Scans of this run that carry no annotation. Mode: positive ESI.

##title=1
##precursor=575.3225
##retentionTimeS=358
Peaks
271.178 | 100;
299.174 | 39;
272.181 | 19;
319.179 | 15;
229.155 | 10;
172.116 | 8;
158.097 | 7;
300.163 | 6;
206.100 | 5;
320.186 | 5;
347.182 | 4;
124.115 | 4;
349.180 | 4;
412.255 | 4;
173.116 | 4;
116.073 | 3;
117.058 | 3;
348.200 | 3;
177.055 | 3;
389.190 | 3;
133.103 | 3;
454.309 | 3;
364.183 | 3;
283.223 | 2;
291.197 | 2;
271.074 | 2;
263.161 | 2;
271.108 | 2;
573.371 | 2;
321.185 | 2;
258.118 | 2;
404.200 | 2;
147.118 | 2;
207.099 | 2;
202.175 | 2;
272.152 | 2

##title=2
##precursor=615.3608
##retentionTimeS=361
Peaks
208.059 | 100;
162.055 | 49;
355.261 | 42;
190.049 | 29;
209.062 | 10;
356.263 | 9;
163.057 | 5;
191.052 | 4;
146.059 | 2;
373.272 | 2;
337.254 | 2;
357.269 | 2;
247.162 | 2

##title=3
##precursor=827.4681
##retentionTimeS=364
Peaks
437.193 | 100;
438.200 | 24;
299.254 | 19;
439.204 | 9;
208.058 | 7;
477.307 | 6;
162.052 | 6;
355.251 | 6;
411.251 | 5;
486.296 | 5;
368.249 | 4;
327.191 | 4;
137.062 | 4;
442.207 | 4;
320.216 | 4;
394.273 | 4;
435.224 | 4;
229.123 | 4;
823.473 | 4;
412.277 | 4;
262.096 | 4;
122.099 | 3;
415.196 | 3;
794.475 | 3;
173.128 | 3;
485.331 | 3;
192.146 | 3;
454.109 | 3;
409.262 | 3;
583.253 | 3;
311.233 | 3;
135.120 | 3;
468.311 | 3;
633.237 | 3;
147.118 | 3;
302.108 | 3

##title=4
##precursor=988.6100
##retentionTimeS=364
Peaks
208.059 | 100;
209.063 | 21;
355.259 | 19;
580.320 | 9;
210.070 | 4;
604.324 | 4;
598.330 | 4;
192.065 | 4;
581.344 | 4;
190.045 | 4;
356.268 | 3;
129.106 | 2;
620.305 | 2;
576.355 | 2;
621.326 | 2;
564.297 | 2;
598.288 | 2

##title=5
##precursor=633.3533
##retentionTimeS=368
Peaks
633.355 | 100;
131.086 | 20;
130.087 | 20;
261.133 | 19;
85.028 | 17;
122.026 | 15;
144.100 | 14;
201.170 | 13;
93.075 | 12;
374.222 | 12;
91.054 | 12;
411.248 | 11;
164.038 | 10;
183.070 | 10;
199.152 | 10;
157.076 | 10;
227.156 | 10;
228.157 | 9;
148.098 | 9;
163.080 | 8;
121.101 | 8;
402.214 | 8;
631.448 | 8;
473.351 | 7;
145.104 | 7;
199.110 | 7;
472.327 | 7;
159.025 | 7;
177.053 | 7;
203.181 | 7;
299.277 | 7;
631.410 | 6;
215.183 | 6;
129.073 | 6;
274.111 | 6;
462.332 | 6

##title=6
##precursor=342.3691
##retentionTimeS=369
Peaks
342.370 | 100;
186.220 | 51;
202.214 | 20;
184.205 | 19;
181.048 | 7;
163.042 | 6;
200.198 | 6;
187.226 | 5;
107.053 | 3;
258.084 | 3;
184.072 | 3;
131.087 | 2;
235.075 | 2;
121.034 | 2;
193.071 | 2;
305.224 | 2;
137.093 | 2;
150.096 | 2;
188.234 | 2;
147.118 | 2;
97.100 | 2;
133.032 | 2;
145.109 | 2;
113.056 | 2;
194.014 | 2;
123.119 | 1

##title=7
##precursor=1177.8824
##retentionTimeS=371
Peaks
785.591 | 100;
357.277 | 75;
786.595 | 55;
375.287 | 37;
358.280 | 19;
787.597 | 14;
376.291 | 10;
767.579 | 9;
393.298 | 6;
768.587 | 5;
359.283 | 2;
339.267 | 2;
788.600 | 2

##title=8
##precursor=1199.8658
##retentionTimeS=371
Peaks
807.573 | 100;
415.279 | 87;
808.576 | 54;
416.283 | 22;
433.290 | 14;
809.580 | 13;
417.286 | 4;
434.293 | 3;
410.326 | 3;
786.595 | 3;
810.581 | 2

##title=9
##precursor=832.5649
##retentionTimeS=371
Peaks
440.274 | 100;
299.255 | 89;
422.262 | 26;
441.276 | 22;
300.259 | 19;
423.267 | 9;
379.221 | 7;
216.065 | 6;
268.258 | 4;
357.278 | 3;
442.275 | 3;
437.197 | 3;
438.352 | 3;
441.217 | 3;
440.214 | 2;
439.358 | 2;
198.056 | 2;
301.265 | 2

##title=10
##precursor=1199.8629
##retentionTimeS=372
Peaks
807.572 | 100;
415.279 | 79;
808.576 | 52;
416.282 | 21;
809.578 | 14;
433.290 | 12;
786.593 | 5;
410.324 | 4;
434.292 | 4;
785.593 | 3;
417.287 | 3;
787.596 | 2;
411.326 | 2

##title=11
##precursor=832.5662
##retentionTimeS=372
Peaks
440.273 | 100;
299.254 | 59;
422.263 | 23;
441.275 | 19;
300.258 | 12;
438.354 | 11;
379.221 | 7;
423.265 | 6;
268.259 | 4;
442.278 | 4;
439.353 | 2

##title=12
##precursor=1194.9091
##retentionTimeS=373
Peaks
415.280 | 100;
807.573 | 84;
410.324 | 66;
785.591 | 51;
786.594 | 27;
357.276 | 26;
411.328 | 19;
375.287 | 17;
433.290 | 17;
808.577 | 10;
358.279 | 7;
787.600 | 7;
416.282 | 6;
376.290 | 4;
393.297 | 3;
412.329 | 3;
767.581 | 2;
608.420 | 2

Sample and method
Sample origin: Mus musculus
Instrument: maXis 4G
Study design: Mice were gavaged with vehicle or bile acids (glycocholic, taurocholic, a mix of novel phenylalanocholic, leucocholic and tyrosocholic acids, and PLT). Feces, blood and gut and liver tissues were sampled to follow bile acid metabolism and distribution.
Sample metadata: extract: methanol-water (7:3); treatment: vehicle; material: feces
Data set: Bile acids gavage experiment
Tags: bile acids, mice
